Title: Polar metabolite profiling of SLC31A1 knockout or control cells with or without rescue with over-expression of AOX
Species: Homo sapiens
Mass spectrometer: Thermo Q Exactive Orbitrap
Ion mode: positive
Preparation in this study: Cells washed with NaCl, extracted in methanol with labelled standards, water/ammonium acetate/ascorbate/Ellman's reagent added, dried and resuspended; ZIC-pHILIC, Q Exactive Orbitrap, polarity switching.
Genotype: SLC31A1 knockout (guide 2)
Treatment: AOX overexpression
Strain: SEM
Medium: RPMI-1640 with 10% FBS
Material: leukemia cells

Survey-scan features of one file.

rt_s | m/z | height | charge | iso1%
247 | 250.987 | 2.7e4 | - | -
247 | 303.070 | 2.7e4 | - | -
248 | 179.064 | 4.6e4 | - | -
248 | 90.547 | 3.3e4 | - | -
248 | 718.533 | 2.7e4 | - | -
250 | 202.107 | 1.3e5 | - | -
250 | 89.995 | 1.2e5 | - | -
250 | 210.133 | 4.5e4 | - | -
250 | 256.969 | 3.7e4 | - | -
250 | 315.051 | 3.4e4 | - | -
250 | 243.097 | 3.2e4 | - | -
250 | 148.087 | 2.9e4 | - | -
251 | 286.091 | 1.6e5 | 1 | 12
251 | 128.034 | 7.5e4 | - | -
251 | 724.522 | 4.0e4 | - | -
251 | 174.095 | 3.9e4 | - | -
251 | 272.076 | 2.6e4 | - | -
253 | 262.201 | 5.5e4 | - | -
253 | 184.108 | 5.2e4 | - | -
253 | 257.185 | 4.4e4 | - | -
254 | 218.139 | 8.9e4 | - | -
254 | 306.081 | 4.8e4 | - | -
254 | 413.776 | 4.7e4 | - | -
256 | 576.003 | 6.4e4 | 1 | 34
256 | 178.035 | 3.1e4 | - | -
256 | 768.581 | 2.9e4 | - | -
256 | 245.194 | 2.6e4 | - | -
257 | 210.043 | 5.5e4 | - | -
257 | 115.087 | 5.3e4 | - | -
257 | 413.787 | 4.5e4 | - | -
257 | 246.097 | 4.3e4 | - | -
257 | 140.071 | 3.2e4 | - | -
259 | 414.042 | 8.5e4 | - | -
259 | 414.227 | 6.5e4 | - | -
259 | 217.107 | 2.9e4 | - | -
260 | 718.569 | 3.7e4 | - | -
260 | 227.212 | 2.7e4 | - | -
262 | 336.023 | 5.7e4 | - | -
262 | 156.138 | 2.4e4 | - | -
263 | 315.122 | 7.9e4 | - | -
